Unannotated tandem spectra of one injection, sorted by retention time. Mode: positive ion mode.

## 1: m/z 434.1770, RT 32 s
{"ions": [[89.0601,361],[127.0880,255],[153.0929,361],[156.1518,255],[169.0985,797],[180.9915,255],[201.0681,999],[207.0625,255],[215.0899,319],[216.1011,404],[227.0945,361],[229.2733,255],[245.1520,255],[257.1969,276],[257.7257,531],[277.0739,255],[309.2006,351],[321.0188,298],[342.1899,351],[344.7298,467],[392.1805,308],[422.0224,287]]}

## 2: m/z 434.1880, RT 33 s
{"ions": [[129.1410,56],[151.0866,69],[155.1840,52],[169.0970,102],[176.9404,48],[177.1688,52],[197.0796,56],[200.0871,50],[201.0730,56],[257.2570,52],[259.0420,50],[321.0094,57],[323.1608,59],[350.0873,61],[374.1536,50],[392.1678,56],[403.9113,59],[406.2014,61],[409.0027,65],[415.8750,50],[417.1819,80],[434.1884,999]]}

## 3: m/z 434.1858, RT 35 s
{"ions": [[127.0844,77],[145.0577,79],[166.0491,71],[169.0976,275],[176.0807,98],[215.0862,69],[228.0639,69],[239.0318,77],[247.9324,74],[268.1866,87],[323.1591,166],[324.1743,90],[342.9980,124],[350.2130,79],[351.4072,106],[355.0283,82],[378.0212,79],[392.1817,100],[393.1539,71],[406.1932,114],[432.2594,100],[434.1897,999]]}

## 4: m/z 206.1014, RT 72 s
{"ions": [[98.9764,24],[118.0648,184],[130.0623,48],[132.0806,47],[133.9649,32],[139.0010,20],[140.0487,44],[143.0721,76],[144.0778,123],[146.0585,634],[148.0841,30],[149.1345,45],[158.9850,33],[159.0935,60],[168.9251,28],[170.0624,123],[187.9341,25],[188.0703,999],[189.0724,39],[190.0754,18]]}

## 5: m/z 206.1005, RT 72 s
{"ions": [[116.0126,25],[117.0666,49],[118.0641,65],[131.0648,17],[132.0806,45],[133.0838,22],[142.0635,22],[143.0736,79],[144.0769,75],[145.0818,15],[146.0593,511],[147.0402,41],[155.0605,21],[159.0916,61],[160.0807,17],[170.0567,127],[179.0041,17],[182.9736,20],[187.1461,22],[188.0704,999],[189.0710,95],[206.0985,58]]}

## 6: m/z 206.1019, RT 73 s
{"ions": [[107.9050,24],[117.0535,17],[118.0669,125],[130.0668,25],[132.0807,55],[143.0729,68],[144.0827,80],[145.0859,12],[146.0599,351],[147.0583,22],[159.0906,100],[166.0974,11],[170.0569,33],[184.9221,14],[188.0252,13],[188.0706,999],[189.0758,151],[192.9947,22]]}

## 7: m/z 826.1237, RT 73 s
{"ions": [[128.8953,84],[144.9839,90],[167.9423,107],[188.0705,100],[191.9590,127],[205.0950,127],[206.0948,127],[277.9122,124],[300.9987,97],[393.9680,107],[453.4117,94],[468.9849,94],[475.9951,140],[481.8696,124],[540.0123,87],[558.8029,90],[621.9528,130],[622.0342,999],[685.3362,170],[688.5688,110],[701.1231,104],[728.9885,87]]}

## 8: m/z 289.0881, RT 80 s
{"ions": [[84.9572,91],[110.9949,104],[120.0443,91],[171.0784,78],[190.9572,68],[205.0970,55],[207.0428,65],[216.9332,88],[231.0839,58],[233.0619,136],[270.1125,68],[273.0399,78],[277.9828,52],[287.1378,91],[289.0884,999]]}

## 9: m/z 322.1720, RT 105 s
{"ions": [[125.0766,76],[136.0760,632],[147.0812,82],[152.0343,62],[159.0332,124],[164.0463,82],[164.0699,999],[167.9209,151],[171.1396,117],[175.0618,100],[181.0911,86],[182.0817,982],[182.8469,79],[183.0870,268],[201.1150,65],[202.7875,89],[247.0926,93],[251.0583,82],[281.9294,127],[302.9803,93],[303.1419,227],[310.8905,110]]}

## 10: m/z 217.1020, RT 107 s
{"ions": [[105.9136,104],[113.0584,133],[139.0294,70],[145.0769,55],[154.9397,81],[157.0805,78],[171.9591,67],[178.9297,67],[192.0422,87],[198.1906,122],[202.0094,70],[212.9922,58],[217.1037,999]]}

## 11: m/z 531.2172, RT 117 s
{"ions": [[123.0845,72],[191.1066,91],[200.1168,91],[209.1234,91],[211.0898,88],[216.0318,72],[221.0947,82],[237.0804,69],[260.9787,79],[275.0917,82],[277.1035,999],[278.1036,148],[279.1190,94],[279.1379,116],[312.1009,107],[333.0588,60],[350.9690,82],[389.1010,66],[390.1820,75],[406.0341,88],[525.9738,66],[529.1840,101]]}

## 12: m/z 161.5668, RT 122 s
{"ions": [[95.0183,200],[101.1013,183],[110.9529,192],[119.0011,258],[126.0448,525],[127.0354,241],[138.9843,175],[139.0340,291],[139.0516,574],[143.0004,325],[145.0164,450],[148.0312,291],[148.0576,999],[155.0401,250],[157.0175,200]]}

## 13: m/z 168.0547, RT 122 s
{"ions": [[84.9607,159],[102.9681,39],[113.0389,106],[120.0279,79],[125.9843,124],[126.0404,73],[130.9455,67],[130.9727,51],[139.0477,75],[144.9623,81],[148.0564,51],[162.0067,57],[162.9692,51],[168.0544,999]]}

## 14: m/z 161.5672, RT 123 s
{"ions": [[98.9717,473],[113.0337,430],[125.0614,269],[126.0441,999],[139.0495,795]]}

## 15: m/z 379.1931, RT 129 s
{"ions": [[81.0715,87],[120.0811,69],[138.0639,111],[164.1089,77],[209.0493,71],[221.0659,74],[223.1085,106],[228.1231,122],[239.1482,69],[249.0964,79],[259.1170,69],[271.0881,69],[282.1139,69],[297.7135,85],[300.0661,69],[308.1308,85],[319.1480,69],[335.1745,69],[344.1371,69],[346.1530,74],[377.2514,79],[379.1976,999]]}

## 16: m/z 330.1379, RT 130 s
{"ions": [[126.0757,115],[136.9203,109],[163.1057,112],[164.0591,136],[176.0923,328],[187.0836,118],[205.0909,136],[207.0808,124],[210.0851,118],[211.0733,272],[218.1021,142],[233.0929,325],[234.0957,168],[251.1019,115],[253.1208,225],[279.0958,999],[280.1040,124],[283.1313,112],[299.1265,216],[311.1190,163],[314.1398,112],[328.1274,145]]}

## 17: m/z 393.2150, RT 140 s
{"ions": [[85.0660,112],[86.0999,74],[136.0762,99],[137.1350,81],[138.0469,112],[159.0878,96],[182.1067,105],[191.1066,71],[225.1415,68],[229.0524,112],[238.0854,78],[273.0964,71],[323.1058,78],[329.1806,124],[346.2019,109],[357.9746,74],[360.2035,81],[377.1597,87],[391.0821,84],[391.1557,136],[391.1893,233],[393.2130,999]]}

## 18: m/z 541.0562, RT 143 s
{"ions": [[92.0490,13],[116.0245,11],[156.0108,388],[157.0146,34],[158.0141,10],[177.9750,15],[270.9860,12],[271.0317,999],[272.0339,100],[273.0278,57],[274.0230,11],[539.1694,11]]}

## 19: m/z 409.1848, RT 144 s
{"ions": [[349.1845,102],[350.1860,16],[407.1893,999],[409.1875,96]]}

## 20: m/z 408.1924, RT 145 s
{"ions": [[349.1836,503],[350.1855,45],[408.1931,999]]}

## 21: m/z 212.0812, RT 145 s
{"ions": [[84.9589,34],[104.0356,41],[111.0589,41],[116.9874,26],[126.0455,76],[139.0512,87],[142.0433,33],[143.1046,39],[148.0558,61],[154.0902,32],[161.0666,49],[177.0065,34],[177.0535,39],[182.9798,34],[183.0804,167],[190.9902,32],[191.0777,42],[195.1037,28],[196.1334,42],[200.9424,43],[207.0490,28],[212.0816,999]]}

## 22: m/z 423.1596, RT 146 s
{"ions": [[184.0927,12],[221.0745,12],[305.1613,18],[321.1199,30],[363.1632,182],[364.1655,19],[420.9659,11],[421.1685,999],[423.1607,262]]}

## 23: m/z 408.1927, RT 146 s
{"ions": [[349.1845,664],[350.1875,97],[351.1878,34],[408.1908,999]]}

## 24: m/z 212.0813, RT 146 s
{"ions": [[84.9612,83],[123.0696,83],[124.0724,74],[125.0920,71],[129.9789,83],[131.9282,80],[133.0157,74],[139.0527,176],[148.0583,65],[160.0031,77],[161.0670,200],[168.0597,92],[174.0719,105],[182.0678,65],[183.0768,438],[187.0277,77],[193.0394,68],[194.0912,96],[194.1157,77],[203.0709,89],[207.0496,86],[212.0803,999]]}

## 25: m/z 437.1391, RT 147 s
{"ions": [[145.0151,83],[160.9941,65],[167.0819,67],[170.0887,49],[207.0523,100],[212.0443,53],[221.0772,59],[231.0530,55],[233.0666,92],[243.0885,55],[265.0918,49],[277.0980,77],[279.1346,49],[282.0371,57],[291.1109,55],[295.1700,53],[302.1307,114],[321.1178,55],[335.1044,102],[364.1511,61],[415.8835,55],[437.1414,999]]}

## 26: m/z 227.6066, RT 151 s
{"ions": [[126.0442,191],[139.0521,108],[148.0585,137],[152.0572,83],[161.0669,478],[163.0329,189],[163.0797,76],[166.1202,69],[175.8436,78],[181.0361,105],[181.9445,78],[183.0784,747],[185.9896,76],[186.9573,76],[189.0439,289],[191.1368,78],[196.0728,81],[198.0943,118],[205.0917,999],[207.0564,399],[225.0605,110],[226.0677,78]]}

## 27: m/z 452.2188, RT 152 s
{"ions": [[393.2100,592],[394.2108,87],[395.2159,28],[452.2189,999]]}

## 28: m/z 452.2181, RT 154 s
{"ions": [[393.2118,716],[394.2137,175],[452.2206,999]]}

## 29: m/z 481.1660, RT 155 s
{"ions": [[130.0526,84],[185.9977,145],[187.1089,90],[209.1584,87],[213.1309,124],[221.0668,96],[224.1194,176],[243.1330,114],[246.2124,84],[265.9483,99],[267.0904,90],[277.0818,118],[281.1369,87],[289.0976,87],[330.1433,90],[334.1093,93],[354.1353,90],[383.8801,105],[423.1787,114],[445.1502,87],[466.1506,114],[481.1623,999]]}

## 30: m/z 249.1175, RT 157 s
{"ions": [[75.9628,24],[100.0273,17],[119.0045,15],[145.0181,40],[155.0198,12],[161.0657,75],[163.0279,47],[174.0792,25],[181.0396,31],[183.0770,37],[189.0438,20],[194.8178,20],[196.0930,13],[205.0922,47],[207.0534,79],[218.0814,12],[225.0674,13],[227.1038,154],[227.1336,15],[233.0703,17],[234.0745,19],[249.1182,999]]}

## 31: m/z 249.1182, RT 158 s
{"ions": [[124.0847,29],[125.0953,43],[139.0530,25],[145.0213,42],[160.0580,22],[161.0638,92],[163.0252,59],[181.0371,36],[182.0659,20],[183.0782,83],[184.0515,20],[189.0471,56],[191.1042,20],[196.0817,28],[199.0949,30],[202.1468,24],[207.0533,97],[225.0635,39],[227.1022,79],[231.2070,22],[233.0633,28],[249.1167,999]]}

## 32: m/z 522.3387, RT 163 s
{"ions": [[87.0434,29],[89.0594,454],[90.0629,24],[107.0699,14],[131.0709,18],[133.0861,449],[134.0879,30],[175.0959,22],[177.1123,238],[178.1157,19],[221.1396,72],[265.1656,38],[283.1777,14],[309.1887,36],[327.2018,17],[415.2528,23],[459.2779,34],[503.3061,999],[504.3107,240],[505.3145,50],[520.3326,873],[522.3401,51]]}

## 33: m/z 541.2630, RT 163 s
{"ions": [[116.0719,12],[153.0661,13],[209.1312,12],[218.1034,13],[238.0394,13],[323.1723,18],[337.1029,11],[388.0660,11],[410.2414,11],[432.9411,19],[441.1407,11],[457.0404,12],[478.1970,11],[481.2500,13],[482.2753,17],[482.9711,14],[492.1793,12],[495.1829,12],[498.5299,13],[509.5178,13],[539.2670,234],[541.2633,999]]}

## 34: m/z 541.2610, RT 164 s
{"ions": [[481.2623,163],[482.2660,40],[483.2713,11],[539.1728,11],[539.2671,999],[541.2659,177]]}

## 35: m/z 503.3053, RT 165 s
{"ions": [[87.0458,40],[89.0597,999],[90.0652,53],[131.0698,67],[133.0858,944],[134.0904,60],[175.0962,68],[176.0751,25],[176.1116,51],[177.1136,517],[179.1186,22],[221.1416,158],[272.1351,31],[283.1882,23],[309.1939,71],[353.2130,42],[371.2289,74],[416.2568,34],[459.2885,84],[460.1717,23],[460.2794,24],[503.3026,599]]}

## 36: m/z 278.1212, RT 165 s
{"ions": [[108.0511,72],[147.0350,113],[148.0597,74],[155.0455,271],[159.0487,93],[160.0441,105],[161.0654,72],[169.9299,67],[174.0721,72],[183.0772,117],[203.0577,79],[203.0774,242],[205.0921,120],[207.0540,96],[218.0419,84],[226.0883,77],[227.1028,110],[230.9912,79],[237.0178,77],[247.1001,77],[249.1213,108],[278.1192,999]]}

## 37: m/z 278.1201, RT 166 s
{"ions": [[126.0416,109],[133.0274,85],[146.0415,211],[152.0579,105],[161.0610,119],[171.0336,85],[175.9931,85],[177.0501,109],[183.0500,68],[204.0117,119],[205.0657,95],[205.0931,166],[219.1139,88],[222.0715,78],[225.0893,170],[235.1337,99],[238.9440,78],[247.1501,126],[251.0751,95],[254.0878,116],[256.0908,109],[278.1210,999]]}

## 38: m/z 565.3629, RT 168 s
{"ions": [[87.0445,26],[89.0595,679],[90.0631,24],[107.0704,18],[117.0931,27],[131.0707,20],[133.0859,695],[134.0909,33],[177.1130,231],[178.1152,31],[221.1403,55],[265.1633,22],[309.1883,32],[353.2173,27],[397.2356,25],[441.2733,18],[459.2712,18],[503.3088,27],[547.3331,999],[548.3378,276],[549.3381,61],[565.3619,364]]}

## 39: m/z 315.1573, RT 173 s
{"ions": [[125.0311,21],[145.0180,42],[163.0281,60],[174.0722,85],[189.0486,17],[207.0523,111],[218.1024,21],[225.0608,20],[227.1047,28],[233.0670,64],[240.1073,26],[240.1284,19],[249.0124,17],[249.1257,22],[251.0777,52],[271.1326,47],[277.0908,23],[293.1462,72],[303.1157,23],[308.6751,17],[313.1653,34],[315.1565,999]]}

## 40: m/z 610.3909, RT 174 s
{"ions": [[87.0441,28],[89.0595,281],[90.0623,15],[131.0698,29],[133.0862,330],[134.0869,20],[177.1127,125],[221.1397,44],[265.1633,28],[283.1689,14],[309.1909,16],[397.2434,10],[441.2655,19],[503.3072,11],[547.3356,12],[591.3587,498],[592.3610,116],[593.3591,39],[608.3851,999],[610.3941,61]]}

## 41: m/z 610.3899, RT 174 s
{"ions": [[87.0447,17],[89.0596,389],[90.0622,12],[107.0706,13],[131.0693,29],[133.0861,347],[134.0844,18],[177.1118,120],[178.1152,33],[219.1227,15],[221.1385,25],[309.1878,20],[327.1992,10],[353.2229,11],[448.2156,10],[547.3260,19],[591.3605,489],[592.3676,127],[593.3726,28],[608.3855,999],[610.3918,75]]}

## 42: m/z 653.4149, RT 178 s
{"ions": [[87.0430,106],[89.0598,880],[90.0626,32],[103.0388,44],[131.0681,99],[133.0855,999],[134.0885,59],[175.0960,66],[176.1071,28],[177.1119,357],[178.1123,44],[221.1359,81],[225.1653,34],[265.1672,81],[309.1900,36],[510.3305,33],[632.4091,29],[635.3864,762],[636.3883,351],[637.3887,74],[645.6559,29],[653.4144,865]]}

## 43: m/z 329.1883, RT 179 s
{"ions": [[80.0544,174],[89.0593,999],[127.0632,96],[133.0843,308],[134.0905,90],[144.0768,430],[147.0671,90],[155.0484,131],[155.0966,119],[166.0903,105],[171.1206,116],[177.1120,398],[178.0772,99],[188.1038,299],[198.1168,90],[253.0870,218],[277.0905,197],[289.1458,128],[295.1027,105],[302.2039,105],[303.1410,110],[327.1862,99]]}

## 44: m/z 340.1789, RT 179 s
{"ions": [[89.0611,65],[133.0826,24],[164.0722,71],[173.0563,40],[176.0721,24],[177.1132,21],[182.0797,24],[209.0634,25],[221.1879,28],[225.0781,32],[273.1391,32],[284.1374,24],[318.8510,22],[323.0262,29],[323.1429,24],[329.6896,21],[337.1689,29],[337.6745,46],[338.0805,25],[338.1146,24],[338.1494,41],[340.1799,999]]}

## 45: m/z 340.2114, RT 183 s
{"ions": [[89.0593,999],[102.0673,291],[108.0771,58],[124.0784,84],[133.0626,49],[133.0875,567],[155.0966,95],[164.1059,133],[172.1370,46],[173.0930,53],[175.0965,69],[177.0531,47],[177.1130,259],[178.1182,43],[192.9601,38],[195.1422,64],[221.1469,85],[243.1534,40],[311.7054,50],[317.0418,50],[338.1694,55],[340.2150,87]]}

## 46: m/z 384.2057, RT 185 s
{"ions": [[89.0593,76],[90.0610,16],[133.0853,33],[134.0925,20],[144.0789,14],[166.0904,59],[177.1107,41],[188.1032,34],[208.0583,12],[208.0858,11],[211.1174,10],[221.1347,21],[232.1245,11],[254.1431,21],[305.1549,16],[351.7083,11],[359.6854,11],[373.2177,22],[373.7124,30],[381.6943,52],[382.1956,39],[384.2056,999]]}

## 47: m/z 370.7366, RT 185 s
{"ions": [[80.0551,80],[89.0598,999],[90.0624,43],[102.0673,110],[124.0800,84],[133.0853,774],[134.0888,75],[144.0752,144],[146.0936,50],[155.0997,158],[166.0899,105],[175.0952,38],[177.1122,540],[188.1067,102],[199.1272,156],[204.9763,42],[210.1203,61],[221.1395,151],[243.1550,73],[309.1913,64],[362.2244,48],[369.1808,151]]}

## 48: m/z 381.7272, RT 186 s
{"ions": [[89.0593,999],[133.0862,858],[136.0899,146],[144.0787,268],[166.0909,691],[167.0986,122],[175.0957,135],[177.1108,364],[188.1029,773],[207.0521,362],[210.1169,215],[221.1368,133],[232.1295,173],[249.1215,117],[254.1457,300],[298.1757,122],[303.9478,144],[317.0145,138],[359.6826,199],[362.7241,311],[373.2217,412],[373.7172,178]]}

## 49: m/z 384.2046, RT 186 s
{"ions": [[89.0584,49],[107.0762,30],[133.0854,131],[144.0795,123],[161.0525,32],[177.0422,53],[188.1004,33],[210.1148,71],[243.1326,38],[253.9056,46],[263.1057,30],[276.1556,32],[301.1829,41],[310.8515,31],[315.6688,50],[320.0351,34],[340.2003,31],[349.9640,35],[373.2096,48],[381.1976,43],[381.6982,43],[384.2040,999]]}

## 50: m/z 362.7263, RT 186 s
{"ions": [[80.0555,431],[89.0600,752],[102.0682,229],[111.0706,118],[117.0902,107],[124.0841,91],[133.0860,999],[146.0944,68],[147.0152,64],[155.0566,57],[155.1006,319],[168.1076,106],[176.8796,86],[177.1118,564],[185.1192,55],[199.1302,247],[212.1413,66],[221.1338,66],[232.0936,63],[246.0980,68],[293.1044,68],[361.2152,66]]}

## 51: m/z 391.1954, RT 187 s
{"ions": [[87.0452,104],[89.0585,211],[102.0656,67],[103.0378,162],[121.1540,85],[124.0808,102],[133.0876,386],[146.0435,79],[149.0739,67],[151.0669,69],[155.1025,152],[177.1136,317],[199.1254,152],[221.1384,108],[254.1392,75],[257.1194,81],[284.1289,118],[299.1175,106],[344.2289,71],[360.9868,79],[365.0877,270],[391.1934,999]]}

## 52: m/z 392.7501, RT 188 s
{"ions": [[80.0558,74],[89.0599,999],[102.0696,74],[111.0727,46],[124.0799,60],[131.0691,44],[133.0858,784],[134.0887,62],[142.0896,49],[144.0781,56],[155.0998,166],[166.0911,112],[177.1135,425],[199.1256,229],[221.1357,166],[243.1541,113],[265.1671,60],[323.0924,54],[365.0915,58],[384.2419,87],[384.7375,54],[391.1905,143]]}

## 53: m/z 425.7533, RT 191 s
{"ions": [[89.0597,999],[90.0629,166],[102.0675,100],[133.0861,514],[134.0919,200],[144.0757,485],[155.0962,102],[166.0930,177],[177.1127,694],[188.1040,609],[210.1165,372],[221.1437,93],[232.1311,303],[254.1350,127],[276.1579,95],[277.0919,95],[403.2228,114],[406.2512,153],[406.7533,105],[417.2399,623],[417.7405,182],[418.2446,179]]}

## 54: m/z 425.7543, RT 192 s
{"ions": [[89.0598,999],[103.0412,104],[133.0855,679],[144.0779,356],[146.0978,112],[166.0830,194],[177.0242,101],[177.1126,559],[188.1025,281],[189.0387,137],[210.1155,353],[226.1113,177],[232.1289,191],[233.0724,121],[254.1462,309],[265.1569,101],[276.1537,137],[282.1671,98],[345.1154,121],[415.2790,163],[417.2419,516],[417.7448,314]]}

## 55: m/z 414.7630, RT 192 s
{"ions": [[80.0528,77],[87.0422,76],[89.0595,999],[102.0669,144],[103.0379,126],[104.0438,77],[124.0801,90],[131.0690,77],[133.0858,755],[155.1032,182],[166.0903,291],[168.1033,102],[177.1138,349],[188.1064,118],[193.1006,129],[199.1284,98],[221.1392,207],[232.1300,92],[243.1574,210],[265.1623,156],[406.2518,128],[413.2000,118]]}

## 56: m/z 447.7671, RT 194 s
{"ions": [[87.0421,85],[89.0592,830],[133.0859,999],[144.0795,315],[166.0905,361],[177.1121,517],[188.1046,339],[199.1257,79],[207.0564,110],[210.1170,226],[221.1393,273],[254.1422,209],[283.1768,105],[298.1659,77],[353.2240,84],[395.2156,93],[428.2656,127],[436.7833,134],[437.2785,138],[439.2561,440],[439.7580,219],[440.2536,120]]}

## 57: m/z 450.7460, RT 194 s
{"ions": [[89.0596,229],[90.0641,45],[122.0675,28],[131.0831,39],[133.0860,249],[134.0905,69],[144.0793,78],[166.0902,169],[177.1082,28],[178.1115,31],[188.1027,150],[210.1216,50],[221.1389,71],[232.1091,36],[297.1607,38],[405.1118,28],[439.2750,48],[439.7564,88],[443.1175,32],[447.7404,56],[448.2413,194],[450.7479,999]]}

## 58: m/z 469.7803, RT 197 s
{"ions": [[89.0598,999],[131.0703,101],[133.0851,953],[144.0788,222],[161.0643,101],[166.0903,558],[177.1135,355],[188.1030,175],[207.0558,105],[210.1185,314],[221.1410,352],[232.1276,139],[251.0822,102],[254.1392,129],[262.1241,126],[265.1654,172],[276.1576,165],[450.2807,110],[458.7949,158],[461.2651,757],[461.7659,358],[462.2691,126]]}

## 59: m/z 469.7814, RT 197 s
{"ions": [[89.0597,999],[90.0666,88],[117.0911,85],[133.0861,631],[144.0781,91],[166.0899,241],[175.0945,92],[177.1110,357],[188.1049,328],[210.1168,286],[221.1443,100],[232.1305,425],[254.1477,204],[265.1631,102],[289.0732,82],[298.1610,85],[439.2505,136],[450.7812,140],[458.7874,167],[461.2690,579],[461.7678,296],[467.1731,93]]}

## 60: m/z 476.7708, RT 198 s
{"ions": [[89.0574,634],[103.0384,950],[133.0848,966],[144.0708,309],[151.0654,349],[177.1163,333],[182.0616,414],[188.1110,325],[203.0735,430],[221.1376,487],[240.1143,487],[268.0944,300],[283.1437,309],[291.1321,300],[351.8297,414],[372.3962,374],[443.2550,503],[466.7873,317],[473.7711,430],[475.2259,366],[475.2661,300],[476.7687,999]]}

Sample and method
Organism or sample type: Homo sapiens
Instrument: maXis
Study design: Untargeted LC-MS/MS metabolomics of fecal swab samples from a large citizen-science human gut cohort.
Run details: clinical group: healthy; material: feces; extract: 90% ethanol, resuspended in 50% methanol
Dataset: AmericanGut3K dataset
MassIVE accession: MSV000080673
